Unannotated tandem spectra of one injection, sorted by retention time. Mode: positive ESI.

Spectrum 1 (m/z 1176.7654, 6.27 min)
211.1439 [1.0], 256.1304 [2.8], 271.1290 [5.5], 298.2121 [2.0], 324.2274 [4.4], 369.2128 [4.3], 384.2121 [15.8], 385.2154 [3.3], 409.2798 [19.8], 410.2847 [4.1], 468.2815 [11.3], 469.2825 [3.1], 483.2807 [44.6], 484.2838 [12.0], 485.2872 [2.0], 553.3342 [28.8], 554.3362 [9.3], 555.3304 [2.0], 567.3486 [1.2], 568.3337 [100.0], 569.3364 [32.8], 570.3386 [6.3], 891.5580 [2.2], 892.5610 [1.1], 961.6113 [2.0], 962.6105 [1.2], 976.6114 [9.4], 977.6132 [5.6], 978.6144 [1.9]

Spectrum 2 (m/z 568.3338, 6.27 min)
102.0566 [15.1], 114.0912 [6.0], 142.0871 [30.5], 143.0901 [2.5], 185.0956 [1.2], 185.1653 [1.9], 213.1576 [2.1], 215.1397 [9.1], 216.1458 [1.5], 225.1230 [2.4], 243.1330 [11.1], 244.1419 [1.0], 256.3033 [6.2], 257.3004 [1.4], 271.1290 [100.0], 272.1310 [13.7], 273.1385 [3.0], 296.2036 [1.3], 317.2054 [2.1], 342.1978 [2.3], 356.2181 [6.1], 384.2126 [25.8], 385.2185 [3.7], 437.2754 [1.3], 483.2853 [4.0], 484.2873 [1.8]

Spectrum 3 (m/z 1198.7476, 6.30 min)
120.0798 [3.5], 157.1362 [2.3], 185.1641 [2.5], 214.1210 [2.4], 214.1589 [2.8], 240.1062 [2.1], 257.1214 [5.0], 264.0923 [2.2], 283.1905 [2.2], 295.1570 [2.1], 298.2033 [2.3], 299.1810 [2.4], 339.1654 [2.3], 358.1526 [2.1], 361.1958 [2.1], 367.1861 [2.5], 371.2201 [2.6], 385.1826 [2.9], 486.3020 [3.1], 496.3003 [2.1], 498.2789 [2.2], 517.2900 [2.4], 518.2930 [2.7], 522.7819 [2.7], 551.3104 [2.2], 554.3303 [2.3], 555.2854 [2.4], 573.2806 [2.5], 581.3601 [3.2], 611.3734 [2.2], 694.3801 [2.2], 885.0815 [2.8], 1061.5430 [2.3], 1195.7274 [3.9], 1196.7488 [2.5], 1198.7588 [100.0]

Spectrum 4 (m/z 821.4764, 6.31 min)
102.0575 [3.4], 114.0938 [2.9], 142.0869 [9.2], 143.0900 [1.1], 169.0989 [5.1], 199.1433 [1.1], 215.1408 [2.1], 240.1723 [1.1], 243.1326 [2.2], 257.1138 [3.6], 268.1656 [17.3], 269.1677 [2.8], 271.1283 [100.0], 272.1320 [13.3], 273.1331 [1.4], 325.2238 [1.3], 328.1848 [3.3], 353.2171 [12.5], 354.2188 [2.9], 356.2182 [11.3], 357.2192 [2.2], 370.1985 [2.7], 384.2115 [70.1], 385.2155 [14.8], 386.2180 [2.9], 455.2488 [1.8], 469.2654 [46.1], 470.2686 [11.2], 471.2689 [1.3], 819.5416 [1.2]

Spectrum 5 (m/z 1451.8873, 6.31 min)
469.2702 [0.7], 734.4347 [0.7], 735.4523 [0.6], 821.4780 [0.9], 1451.8921 [100.0]

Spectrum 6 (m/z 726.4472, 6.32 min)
102.0549 [2.2], 114.0913 [3.4], 142.0868 [11.1], 143.0912 [2.6], 183.1510 [2.3], 184.0722 [2.2], 201.1593 [30.9], 202.1605 [3.9], 215.1760 [5.8], 243.1354 [2.9], 257.1139 [6.6], 268.1653 [7.3], 270.1436 [2.3], 271.1284 [100.0], 272.1318 [16.9], 324.2285 [3.9], 325.2220 [2.4], 328.1851 [4.1], 353.2170 [16.7], 354.2177 [3.6], 356.2168 [10.6], 357.2179 [3.7], 370.1978 [12.8], 371.1988 [3.2], 384.2122 [98.2], 385.2157 [23.4], 386.2154 [5.1], 409.2808 [7.4], 455.2484 [12.7], 469.2652 [91.6], 470.2683 [19.3], 471.2742 [6.3], 631.4144 [75.6], 632.4180 [29.9], 633.4215 [7.0], 645.4351 [7.3]

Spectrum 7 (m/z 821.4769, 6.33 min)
102.0569 [4.2], 114.0923 [1.4], 142.0863 [9.8], 169.0999 [5.7], 184.0743 [1.6], 215.1385 [1.7], 243.1363 [3.6], 256.1267 [1.6], 257.1130 [11.3], 267.1792 [1.7], 268.1646 [19.8], 269.1661 [2.5], 270.1430 [2.3], 271.1284 [100.0], 272.1316 [14.9], 273.1347 [2.1], 282.1841 [1.6], 317.2069 [2.0], 325.2150 [1.3], 328.1838 [3.9], 342.1994 [2.2], 353.2180 [13.3], 354.2218 [1.9], 356.2173 [11.7], 357.2232 [1.9], 367.2291 [2.0], 370.1979 [10.6], 383.2304 [1.3], 384.2125 [68.5], 385.2146 [17.3], 455.2485 [7.7], 469.2663 [41.7], 470.2668 [10.2], 471.2631 [2.0], 818.5403 [2.6], 819.5453 [2.1]

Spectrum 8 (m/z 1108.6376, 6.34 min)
185.0954 [2.4], 213.0885 [2.8], 256.1299 [16.6], 257.1332 [6.5], 299.1695 [4.2], 313.1913 [3.2], 339.1917 [3.0], 355.1967 [46.7], 356.1985 [13.0], 366.1751 [2.3], 369.2210 [2.3], 384.2182 [5.4], 412.2544 [4.3], 440.2504 [100.0], 441.2529 [20.8], 442.2483 [3.7], 454.2655 [2.4], 455.2393 [2.3], 457.2842 [2.8], 470.2672 [3.0], 568.3091 [22.5], 569.3135 [8.4], 667.3786 [90.3], 668.3823 [31.9], 669.3730 [6.2], 738.4177 [32.6], 739.4125 [14.4], 740.4210 [3.1], 823.4666 [39.5], 824.4769 [12.6], 825.4715 [3.8], 893.4803 [3.2], 910.4990 [8.8], 1005.5740 [4.4], 1006.5930 [2.6], 1108.6527 [7.2]

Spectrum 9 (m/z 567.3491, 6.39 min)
101.0731 [32.7], 109.0957 [4.3], 114.0927 [4.3], 122.1053 [4.3], 133.1055 [4.0], 142.0890 [15.1], 143.0886 [6.5], 146.0936 [3.9], 163.1106 [5.2], 179.1044 [3.7], 185.0907 [4.6], 185.1605 [4.8], 190.9630 [5.3], 210.0888 [3.8], 214.1547 [27.2], 224.1414 [5.1], 242.1483 [20.7], 251.1881 [4.4], 256.1298 [12.9], 257.1120 [4.7], 270.1440 [100.0], 271.1415 [18.6], 282.2814 [4.1], 291.2191 [3.7], 296.1922 [8.3], 324.2075 [6.2], 327.2054 [4.4], 337.2167 [3.8], 363.2705 [3.8], 369.2351 [4.0], 383.2277 [29.0], 384.2375 [5.7], 386.2520 [4.0], 469.2788 [4.8], 564.6502 [8.4], 565.6364 [6.0]

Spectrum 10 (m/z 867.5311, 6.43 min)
246.1813 [4.4], 256.1289 [17.5], 296.1966 [16.5], 313.1859 [3.9], 355.1963 [44.5], 356.2014 [9.1], 357.2102 [4.5], 381.2486 [27.4], 382.2502 [7.9], 440.2493 [85.5], 441.2524 [20.8], 442.2652 [18.8], 443.2669 [4.4], 454.2646 [11.3], 509.3083 [17.5], 510.3098 [5.2], 568.3081 [15.8], 569.3108 [5.9], 581.3665 [4.6], 612.4094 [9.4], 626.4233 [100.0], 627.4262 [35.1], 628.4283 [6.3], 666.4191 [11.1], 667.3781 [68.4], 668.3813 [23.8], 669.3888 [10.4], 681.3922 [5.7], 737.4564 [5.6], 738.4154 [21.0], 739.4212 [7.3], 794.4800 [3.4], 822.5096 [6.6], 823.4688 [28.6], 824.4714 [11.4], 825.4771 [3.8]

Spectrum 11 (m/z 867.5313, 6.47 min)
184.0729 [7.9], 256.1285 [35.2], 296.1954 [28.6], 355.1962 [70.1], 356.1985 [12.1], 357.2106 [7.5], 381.2480 [40.5], 382.2521 [9.5], 440.2490 [100.0], 441.2527 [28.1], 442.2627 [29.2], 454.2643 [38.5], 455.2699 [8.8], 509.3085 [25.0], 510.3099 [7.0], 568.3080 [16.8], 569.3112 [7.0], 581.3645 [7.6], 612.4073 [24.7], 626.4221 [87.4], 627.4238 [35.1], 628.4266 [6.6], 634.3887 [6.6], 648.4063 [9.7], 649.4055 [6.9], 666.4192 [14.2], 667.3787 [64.9], 668.3799 [23.7], 669.3892 [12.1], 681.3918 [14.1], 737.4560 [6.8], 738.4150 [19.4], 739.4240 [8.5], 822.5087 [7.6], 823.4686 [25.1], 824.4738 [10.2]

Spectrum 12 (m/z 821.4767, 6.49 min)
102.0571 [3.0], 114.0919 [1.6], 142.0867 [10.2], 169.0980 [6.0], 199.1439 [1.1], 207.0975 [1.0], 215.1385 [2.5], 243.1333 [3.1], 257.1133 [4.8], 267.1811 [1.2], 268.1654 [17.3], 269.1672 [2.3], 271.1281 [100.0], 272.1313 [13.1], 273.1333 [2.2], 325.2256 [1.9], 328.1853 [2.7], 353.2169 [14.7], 354.2210 [2.9], 356.2176 [13.3], 357.2184 [2.8], 370.1994 [4.3], 371.1999 [1.1], 384.2120 [76.8], 385.2139 [15.3], 386.2201 [2.1], 455.2495 [2.4], 469.2642 [47.1], 470.2680 [11.6], 471.2669 [2.5], 509.3268 [1.2]

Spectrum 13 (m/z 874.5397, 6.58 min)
184.0734 [3.7], 256.1295 [21.2], 296.1967 [15.1], 327.2007 [5.9], 355.1971 [50.9], 356.1989 [9.7], 357.2033 [3.6], 369.2119 [3.7], 381.2481 [22.7], 382.2503 [4.9], 440.2482 [4.5], 442.2644 [13.3], 454.2649 [100.0], 455.2681 [23.7], 456.2741 [6.0], 509.3088 [13.6], 581.3651 [3.8], 582.3231 [11.6], 626.4238 [76.2], 627.4299 [22.2], 628.4310 [5.3], 648.4067 [9.8], 649.4052 [3.6], 666.4200 [8.4], 667.3863 [5.6], 669.3914 [7.6], 681.3918 [44.3], 682.3948 [18.2], 683.3976 [5.1], 737.4615 [3.9], 752.4348 [13.5], 753.4339 [4.8], 822.5093 [6.1], 823.4985 [4.0], 837.4840 [17.8], 838.4863 [7.6]

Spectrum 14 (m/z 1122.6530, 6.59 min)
183.1524 [5.6], 207.1039 [3.7], 216.0989 [3.5], 240.0942 [3.9], 256.1289 [7.9], 261.1031 [4.0], 270.1447 [4.6], 299.1703 [4.1], 328.2102 [3.7], 353.1969 [4.3], 355.1969 [22.7], 356.1968 [4.5], 369.2100 [8.1], 384.2201 [4.2], 454.2664 [100.0], 455.2656 [32.3], 456.2698 [4.1], 471.2396 [4.7], 582.3239 [11.8], 583.3361 [5.0], 681.3915 [55.1], 682.3934 [25.4], 683.3969 [8.2], 696.6453 [9.3], 697.6514 [5.8], 752.4282 [20.9], 753.4423 [10.0], 754.4323 [4.6], 837.4828 [27.1], 838.4835 [15.5], 839.4951 [5.6], 924.5112 [6.5], 925.5211 [4.0], 1019.5989 [3.8], 1020.5848 [3.8], 1122.6508 [4.0]

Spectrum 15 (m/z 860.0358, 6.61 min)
184.0743 [48.6], 236.1488 [7.3], 256.1283 [37.2], 296.1960 [37.3], 341.2213 [9.1], 355.1962 [71.5], 356.1980 [14.9], 369.2083 [6.8], 381.2497 [49.7], 382.2491 [14.8], 426.2716 [22.7], 427.2749 [6.8], 440.2499 [55.0], 441.2506 [10.3], 454.2664 [82.5], 455.2641 [18.6], 509.3052 [21.2], 510.3166 [6.4], 511.3252 [9.6], 565.3713 [6.9], 568.3058 [7.9], 612.4065 [11.6], 626.4236 [100.0], 627.4268 [40.0], 628.4275 [9.3], 639.3847 [12.2], 650.4151 [13.6], 667.3773 [60.9], 668.3846 [25.4], 669.3834 [7.8], 738.4170 [18.1], 739.4191 [10.9], 770.5630 [7.3], 806.5101 [6.6], 823.4731 [26.3], 824.4730 [13.6]

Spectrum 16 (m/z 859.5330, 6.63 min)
184.0737 [100.0], 236.1479 [20.2], 256.1307 [21.8], 283.0173 [16.1], 296.1951 [38.9], 355.1978 [59.4], 381.2460 [37.7], 382.2475 [10.3], 426.2693 [17.3], 440.2503 [19.7], 454.2654 [84.9], 455.2675 [27.1], 494.3418 [15.4], 509.3091 [38.9], 512.3571 [19.0], 544.3638 [26.7], 565.3635 [10.5], 612.4037 [13.3], 626.4224 [61.9], 627.4295 [20.8], 628.4244 [12.0], 639.3868 [14.5], 666.4542 [10.5], 667.3763 [44.3], 668.3762 [14.9], 678.4640 [15.2], 679.4514 [11.3], 738.4073 [10.7], 770.5615 [23.5], 771.5837 [13.6], 786.5435 [10.6], 787.5546 [19.1], 788.5646 [14.3], 822.5627 [10.5], 823.4742 [17.1], 823.5746 [11.1]

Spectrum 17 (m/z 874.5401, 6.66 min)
184.0745 [36.7], 211.1470 [8.0], 246.1788 [9.8], 256.1284 [39.8], 296.1946 [20.6], 297.2002 [8.1], 355.1970 [23.1], 369.2104 [53.7], 370.2092 [8.7], 381.2487 [48.4], 382.2511 [15.5], 440.2471 [24.1], 442.2631 [21.7], 454.2650 [100.0], 455.2701 [30.3], 468.2803 [22.4], 509.3140 [14.8], 581.3669 [9.1], 582.3229 [18.8], 612.4003 [15.9], 613.4149 [12.2], 626.4252 [81.2], 627.4298 [26.0], 628.4311 [8.1], 640.4479 [10.5], 667.3733 [22.7], 669.3891 [8.6], 681.3944 [48.4], 682.4014 [15.9], 695.4048 [8.2], 752.4247 [20.5], 753.4271 [8.9], 822.5110 [8.2], 823.4875 [8.2], 837.4851 [21.4], 838.4725 [8.6]

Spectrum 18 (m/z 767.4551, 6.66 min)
153.0544 [19.2], 207.0970 [34.5], 209.1160 [16.3], 211.0525 [23.0], 221.1139 [24.5], 223.1281 [29.6], 253.1060 [18.9], 263.1225 [36.2], 279.1237 [24.2], 295.1505 [20.5], 333.2021 [45.0], 335.1488 [39.5], 389.2337 [23.0], 391.2085 [22.0], 407.2383 [19.8], 435.2333 [21.4], 437.2434 [16.1], 447.2416 [24.4], 448.2473 [16.7], 449.2465 [17.6], 461.2528 [44.8], 467.3130 [100.0], 468.3170 [44.0], 519.2566 [30.3], 561.3311 [21.3], 571.3553 [16.4], 573.3383 [67.2], 587.3558 [17.3], 605.3714 [23.8], 607.3470 [48.8], 608.3453 [16.2], 621.3661 [19.2], 645.3719 [17.9], 679.3629 [33.6], 699.4432 [16.9], 767.4481 [68.0]

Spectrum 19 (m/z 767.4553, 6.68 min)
207.1018 [51.7], 209.1128 [37.2], 211.0558 [40.5], 251.1254 [25.5], 263.1262 [31.6], 322.1394 [26.2], 333.2059 [51.4], 334.2015 [27.8], 335.1479 [38.1], 349.1610 [30.8], 389.2300 [42.4], 391.2131 [28.8], 391.2521 [27.5], 405.2249 [30.0], 407.2381 [28.5], 423.2354 [39.2], 435.2380 [38.3], 445.2501 [62.3], 447.2347 [94.7], 461.2499 [77.1], 462.2579 [23.9], 467.3136 [75.9], 473.2419 [27.5], 519.2591 [42.2], 557.3441 [28.1], 573.3459 [98.0], 574.3468 [41.3], 575.3534 [29.5], 587.3528 [48.4], 589.3348 [32.7], 605.3667 [29.3], 607.3480 [100.0], 608.3513 [28.5], 621.3631 [35.1], 679.3790 [37.3], 767.4618 [97.2]

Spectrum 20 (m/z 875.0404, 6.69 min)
184.0732 [22.9], 270.1473 [17.8], 296.1980 [16.4], 355.1955 [15.7], 357.2116 [8.8], 369.2120 [42.3], 370.2199 [9.9], 381.2495 [29.4], 382.2508 [8.8], 440.2515 [5.4], 442.2653 [19.0], 454.2661 [100.0], 455.2690 [29.2], 456.2758 [6.5], 468.2874 [6.0], 509.3087 [18.2], 510.3086 [7.1], 544.3623 [5.1], 581.3641 [7.6], 582.3254 [16.9], 583.3295 [5.2], 626.4244 [81.5], 627.4286 [32.1], 628.4306 [10.2], 666.4152 [10.3], 667.3900 [8.9], 669.4022 [6.9], 681.3921 [60.1], 682.3961 [18.1], 683.4051 [5.5], 737.4571 [5.1], 752.4308 [22.0], 753.4455 [9.5], 822.5043 [6.6], 837.4834 [17.3], 838.4890 [10.9]

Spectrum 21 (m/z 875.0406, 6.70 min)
184.0730 [17.2], 270.1437 [18.7], 296.1972 [20.9], 355.1975 [5.1], 369.2133 [58.6], 370.2167 [14.0], 371.2297 [6.4], 381.2477 [33.3], 382.2575 [9.5], 442.2660 [20.2], 443.2696 [5.4], 454.2657 [100.0], 455.2687 [26.9], 468.2765 [6.7], 509.3063 [17.7], 510.3108 [6.0], 581.3720 [6.3], 582.3268 [13.3], 583.3279 [5.9], 608.4161 [4.7], 626.4227 [93.9], 627.4248 [34.5], 628.4261 [7.5], 648.4073 [4.8], 666.4186 [11.5], 667.4241 [5.3], 669.3953 [6.3], 681.3931 [64.4], 682.3949 [26.3], 683.3975 [6.3], 737.4529 [6.5], 752.4333 [18.1], 753.4357 [10.9], 822.5098 [7.3], 837.4871 [22.9], 838.4874 [11.2]

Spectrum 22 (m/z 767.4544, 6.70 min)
207.0991 [23.3], 221.1159 [27.5], 223.1300 [13.2], 263.1252 [24.4], 277.1418 [17.8], 333.2051 [27.6], 335.1475 [26.2], 335.2153 [13.0], 349.1591 [27.4], 389.2271 [18.3], 405.2231 [11.2], 419.2363 [13.4], 435.2361 [22.9], 445.2550 [53.6], 447.2327 [100.0], 448.2393 [41.7], 451.2306 [10.3], 461.2512 [77.8], 462.2559 [29.3], 475.2682 [14.0], 519.2603 [12.3], 533.2690 [10.4], 571.3638 [11.2], 573.3461 [50.8], 574.3450 [18.0], 575.3495 [12.7], 587.3627 [21.9], 589.3452 [11.2], 605.3591 [13.6], 607.3446 [70.7], 608.3535 [31.2], 621.3679 [15.2], 679.3653 [17.0], 680.3695 [10.6], 733.4444 [18.3], 767.4566 [59.7]

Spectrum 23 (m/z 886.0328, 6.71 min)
140.0692 [4.3], 199.1083 [10.2], 211.1437 [7.7], 228.1736 [12.4], 229.1534 [9.3], 246.1758 [4.0], 256.1299 [6.9], 270.1461 [6.7], 296.1967 [13.6], 355.1930 [5.1], 369.2138 [42.6], 370.2188 [11.2], 371.2133 [5.3], 381.2574 [6.8], 383.2263 [4.3], 413.2841 [5.1], 454.2663 [75.4], 455.2688 [15.1], 469.2824 [5.2], 509.3031 [4.6], 531.2894 [12.1], 532.2884 [4.8], 572.8235 [4.9], 582.3245 [12.6], 626.4261 [7.4], 648.4093 [100.0], 649.4091 [42.4], 650.4078 [11.2], 681.3948 [50.2], 682.4030 [16.5], 683.4023 [5.8], 752.4278 [20.4], 753.4192 [4.1], 753.4803 [4.2], 837.4774 [12.7], 838.4840 [5.4]

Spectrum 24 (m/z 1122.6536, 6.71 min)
143.0860 [6.1], 217.1375 [5.8], 248.1373 [6.3], 257.1215 [5.2], 270.1506 [17.5], 275.0983 [4.8], 341.2185 [10.2], 343.2111 [4.5], 354.1807 [6.7], 369.2097 [45.4], 370.2129 [10.1], 384.2259 [6.4], 442.2622 [5.1], 454.2650 [100.0], 455.2624 [22.9], 456.2998 [7.4], 468.2778 [7.3], 469.2616 [4.6], 561.3342 [4.5], 582.3245 [21.9], 583.3481 [4.9], 663.4059 [4.5], 681.3993 [80.6], 682.4002 [29.2], 683.3998 [8.8], 696.6360 [13.2], 697.6702 [8.5], 752.4371 [33.0], 753.4207 [20.3], 755.4340 [6.2], 788.3532 [4.5], 837.4850 [47.5], 838.5022 [10.9], 924.5103 [7.1], 925.5230 [13.9], 1019.5546 [4.8]

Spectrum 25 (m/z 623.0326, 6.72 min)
211.1445 [3.5], 269.9365 [5.3], 287.9470 [5.4], 289.9433 [6.8], 290.9283 [4.4], 291.9412 [5.0], 296.1957 [3.6], 309.9504 [3.2], 311.9459 [4.2], 329.9570 [4.0], 331.9524 [10.5], 333.9496 [3.9], 351.9597 [8.3], 352.9457 [3.1], 353.9561 [4.9], 354.9396 [3.3], 391.9754 [3.1], 393.9695 [21.6], 395.9666 [4.4], 411.9775 [3.2], 413.9772 [14.0], 415.9717 [14.8], 455.9875 [18.3], 457.9814 [5.5], 475.9938 [25.0], 476.9943 [3.7], 477.9898 [35.7], 478.9893 [5.4], 540.0054 [100.0], 541.0065 [11.0], 558.0161 [34.5], 559.0215 [4.2], 623.0324 [85.1]

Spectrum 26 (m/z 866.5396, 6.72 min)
184.0737 [47.1], 185.0858 [7.3], 211.1442 [6.7], 256.1276 [35.6], 296.1970 [35.0], 327.1965 [11.4], 355.1956 [64.4], 356.2001 [12.1], 369.2143 [18.0], 381.2464 [48.6], 382.2517 [8.8], 426.2677 [24.6], 427.2529 [8.4], 427.2805 [8.6], 440.2488 [11.6], 454.2632 [100.0], 455.2674 [30.5], 468.2939 [7.2], 469.2993 [6.7], 497.3132 [7.3], 509.3065 [17.4], 565.3664 [8.4], 582.3092 [13.9], 626.4276 [66.2], 627.4243 [33.0], 650.4240 [9.7], 653.3926 [17.7], 654.3839 [7.3], 668.3994 [8.0], 681.3995 [49.3], 682.4012 [11.9], 683.3984 [12.4], 752.4276 [17.4], 837.4848 [13.7], 838.4960 [8.2], 864.5800 [8.3]

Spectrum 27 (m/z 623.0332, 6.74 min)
269.9369 [4.5], 287.9465 [3.8], 289.9442 [5.9], 290.9260 [4.2], 292.9250 [3.7], 329.9578 [4.5], 331.9555 [13.5], 351.9595 [8.7], 353.9559 [3.9], 373.9629 [4.6], 393.9698 [18.5], 395.9710 [4.1], 413.9760 [13.1], 415.9735 [14.5], 455.9859 [19.1], 457.9837 [6.0], 475.9942 [20.9], 477.9879 [34.4], 478.9829 [4.8], 540.0069 [89.5], 541.0101 [12.7], 558.0165 [34.6], 623.0325 [100.0]

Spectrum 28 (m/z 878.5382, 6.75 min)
184.0738 [100.0], 185.0772 [5.1], 186.0749 [1.5], 199.1133 [2.1], 200.1125 [1.4], 211.1421 [4.2], 226.1174 [1.6], 242.1549 [1.8], 256.1285 [3.0], 270.1463 [17.0], 271.1462 [2.4], 296.1962 [6.5], 297.1968 [4.6], 299.1682 [1.7], 319.2342 [1.5], 357.2176 [1.4], 369.2131 [20.5], 370.2212 [5.0], 371.2215 [2.7], 381.2496 [7.6], 382.2535 [1.8], 383.2297 [1.8], 424.2520 [1.7], 442.2654 [3.0], 443.2797 [1.6], 454.2694 [5.4], 468.2812 [17.3], 469.2857 [5.3], 470.2886 [1.4], 509.3032 [2.7], 626.4268 [3.8], 627.4300 [3.9], 681.3884 [1.9], 682.3946 [2.1], 688.4155 [1.8], 790.4756 [1.4]

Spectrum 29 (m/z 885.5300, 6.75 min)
167.0834 [7.4], 184.0752 [17.6], 199.1098 [15.3], 229.1739 [14.4], 232.1595 [8.2], 270.1402 [12.7], 270.3180 [8.0], 271.1469 [12.6], 296.1911 [8.5], 297.1918 [8.1], 299.2139 [8.4], 357.2103 [8.5], 369.2143 [67.7], 370.2209 [10.7], 381.2560 [11.0], 413.2893 [12.7], 454.2580 [19.3], 465.2909 [8.1], 468.2823 [100.0], 469.2875 [20.3], 626.4152 [11.8], 627.4395 [7.1], 634.3881 [19.3], 635.3870 [13.5], 640.4391 [8.0], 648.4080 [67.1], 649.4067 [31.5], 662.4290 [7.6], 667.3819 [7.3], 681.3925 [24.8], 682.3895 [7.4], 683.4158 [7.1], 695.3524 [6.8], 837.5163 [9.9], 838.4600 [7.4], 851.4883 [8.5]

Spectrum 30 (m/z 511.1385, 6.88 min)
396.0611 [2.2], 409.0712 [1.6], 422.0752 [1.6], 423.0856 [100.0], 424.0912 [26.1], 425.0909 [4.3], 426.1046 [1.2], 452.0876 [1.0], 465.0990 [4.9], 466.1017 [1.8], 467.1116 [90.1], 468.1150 [24.5], 469.1168 [6.0], 508.5803 [8.7], 509.2793 [1.5], 509.5817 [4.8], 511.1362 [18.3]

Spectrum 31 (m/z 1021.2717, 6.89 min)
423.0859 [1.7], 467.1122 [23.5], 468.1168 [5.9], 509.1229 [9.2], 510.1229 [3.3], 511.1382 [100.0], 512.1406 [32.1], 513.1457 [5.8]

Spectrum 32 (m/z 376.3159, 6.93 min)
97.1077 [5.3], 102.0922 [33.6], 105.0765 [4.2], 107.0900 [7.3], 123.1191 [28.1], 135.1207 [5.5], 141.1136 [4.4], 142.0771 [9.7], 143.0873 [6.1], 155.0872 [5.9], 157.1037 [100.0], 158.1050 [11.5], 159.1180 [42.6], 160.1230 [5.3], 171.1186 [10.2], 185.1289 [4.9], 186.1308 [4.2], 195.1134 [4.2], 197.1310 [16.4], 199.1488 [8.6], 202.1036 [11.1], 204.1257 [5.4], 209.1306 [4.8], 211.1485 [13.5], 216.1053 [4.5], 225.1753 [5.1], 226.1830 [4.3], 253.1933 [12.1], 263.2058 [4.8], 302.1955 [22.0], 307.2212 [4.3], 311.2936 [52.4], 312.2990 [12.8], 313.3002 [4.8], 368.3565 [34.2], 376.3189 [23.3]

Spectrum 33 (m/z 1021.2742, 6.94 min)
423.0831 [3.1], 467.1114 [23.2], 468.1177 [6.5], 469.1168 [2.1], 507.1028 [1.7], 508.1178 [1.1], 509.1225 [7.2], 510.1257 [4.1], 511.1385 [100.0], 512.1414 [32.6], 513.1437 [6.6], 514.1500 [2.3], 529.1459 [1.5], 530.1498 [1.1]

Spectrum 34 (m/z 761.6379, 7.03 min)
184.0734 [3.3], 192.1366 [3.3], 206.1506 [1.3], 220.1654 [1.1], 221.1767 [1.9], 250.1772 [2.0], 261.1675 [2.5], 262.1767 [100.0], 263.1814 [13.9], 298.3465 [1.0], 374.3021 [8.4], 375.3078 [2.2], 376.3114 [1.0], 392.3134 [37.2], 393.3162 [10.7]

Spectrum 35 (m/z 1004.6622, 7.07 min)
135.1204 [2.4], 146.0718 [2.2], 185.1013 [2.6], 197.0835 [3.1], 228.1685 [2.8], 233.1488 [2.0], 245.1983 [2.3], 281.1514 [2.0], 299.1732 [2.8], 321.2376 [2.1], 325.1600 [2.0], 339.2150 [2.3], 341.2052 [2.4], 355.1985 [2.8], 367.2149 [3.1], 399.2453 [2.3], 465.2874 [2.2], 496.1927 [2.2], 497.2727 [4.7], 518.3684 [2.5], 519.2579 [4.7], 529.1484 [4.0], 529.2682 [2.2], 531.2734 [4.6], 533.3004 [3.6], 563.3803 [2.8], 665.5641 [2.1], 758.5110 [8.9], 759.4994 [3.0], 759.5524 [3.1], 874.4509 [2.2], 944.6455 [2.7], 945.6482 [4.8], 1002.6133 [3.8], 1002.6652 [2.6], 1004.6639 [100.0]

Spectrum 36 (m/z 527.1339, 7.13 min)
396.0955 [2.8], 397.1009 [1.4], 411.0843 [13.7], 412.0898 [5.4], 413.0974 [5.1], 423.0851 [5.1], 424.0891 [3.5], 425.0614 [1.9], 425.0946 [1.3], 439.0804 [22.2], 440.0862 [8.9], 441.0929 [5.0], 450.0750 [1.0], 455.1127 [2.7], 456.1153 [1.3], 457.1297 [5.3], 465.0961 [2.9], 467.1185 [1.2], 468.0895 [1.8], 483.1078 [100.0], 484.1100 [29.4], 485.1180 [10.4], 486.1225 [2.6], 527.1335 [30.7]

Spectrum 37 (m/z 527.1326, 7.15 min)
121.1028 [1.0], 396.0961 [5.1], 397.0735 [1.1], 397.0999 [1.3], 411.0851 [17.0], 412.0892 [3.6], 413.1001 [5.8], 414.1029 [1.5], 421.0704 [1.1], 423.0865 [7.1], 424.0869 [3.4], 425.0631 [2.4], 435.0549 [1.1], 437.0975 [1.3], 439.0794 [26.5], 440.0885 [11.1], 441.0935 [7.5], 442.0935 [1.3], 447.0801 [1.3], 454.0651 [1.0], 455.1168 [3.7], 456.1182 [2.0], 457.1254 [7.6], 458.1231 [2.4], 465.0970 [4.1], 466.0937 [1.0], 467.0982 [2.1], 468.0839 [1.9], 483.0132 [1.5], 483.1068 [100.0], 484.1110 [28.3], 485.1186 [9.6], 486.1211 [2.1], 525.5702 [1.0], 527.1318 [27.8]

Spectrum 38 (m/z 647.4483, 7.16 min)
166.1005 [12.1], 195.1017 [27.9], 207.0961 [10.1], 209.1155 [12.4], 221.1202 [11.2], 234.1212 [14.1], 235.1313 [11.1], 247.1321 [100.0], 248.1354 [16.4], 251.1246 [33.0], 252.1243 [8.5], 261.1460 [16.8], 264.1381 [10.1], 276.0855 [8.5], 281.1386 [9.2], 317.2030 [22.8], 318.2076 [16.4], 333.2078 [11.7], 335.2206 [47.8], 336.2259 [36.3], 351.2083 [27.8], 353.2289 [36.5], 354.2372 [16.8], 377.2381 [10.3], 475.3393 [13.8], 489.3296 [9.2], 501.3383 [10.8], 517.3235 [12.7], 519.3361 [49.5], 520.3259 [14.8], 547.3723 [12.9], 548.3568 [8.4], 559.3580 [33.1], 629.4463 [10.9], 645.4329 [16.8], 647.4497 [37.4]

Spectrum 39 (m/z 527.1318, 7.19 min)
136.1280 [2.7], 157.1036 [3.5], 161.0599 [3.1], 161.1334 [3.0], 177.0919 [5.7], 183.0738 [2.9], 268.2997 [3.8], 296.3306 [3.0], 301.1449 [2.8], 324.2945 [3.0], 411.0889 [14.3], 412.0897 [8.5], 413.0583 [3.4], 413.1025 [6.4], 414.1008 [4.3], 423.0930 [5.7], 425.0685 [3.3], 439.0810 [30.8], 440.0944 [12.1], 441.0641 [3.3], 441.0966 [3.3], 442.0891 [3.8], 455.1040 [7.8], 457.1278 [18.6], 458.1267 [5.1], 465.0954 [4.9], 468.1070 [5.6], 481.1104 [3.0], 483.1063 [100.0], 484.1074 [28.9], 485.1193 [23.7], 486.1196 [5.1], 513.1101 [2.6], 524.5810 [3.3], 525.5208 [3.2], 527.1353 [32.2]

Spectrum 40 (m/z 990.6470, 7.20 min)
123.0875 [0.5], 145.1044 [0.5], 163.0735 [0.5], 184.0811 [0.9], 185.0798 [0.5], 191.1120 [0.5], 191.1818 [0.5], 211.0922 [0.6], 232.1061 [0.6], 247.1411 [0.7], 265.1385 [0.8], 272.0731 [0.5], 295.2256 [0.5], 335.1504 [0.5], 407.2836 [0.5], 465.2853 [0.5], 491.3456 [0.5], 502.3510 [0.6], 510.3394 [0.9], 517.2747 [0.6], 518.3535 [0.6], 531.2900 [0.6], 617.4074 [0.5], 744.4984 [4.8], 745.4966 [2.7], 746.4877 [1.1], 816.4371 [0.6], 930.6406 [1.3], 931.6260 [0.5], 990.6483 [100.0]

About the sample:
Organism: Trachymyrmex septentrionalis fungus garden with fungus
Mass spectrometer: maXis
Material: fungus garden
Strain: JKS1884
Extract: dichloromethane-methanol 2:1
Method: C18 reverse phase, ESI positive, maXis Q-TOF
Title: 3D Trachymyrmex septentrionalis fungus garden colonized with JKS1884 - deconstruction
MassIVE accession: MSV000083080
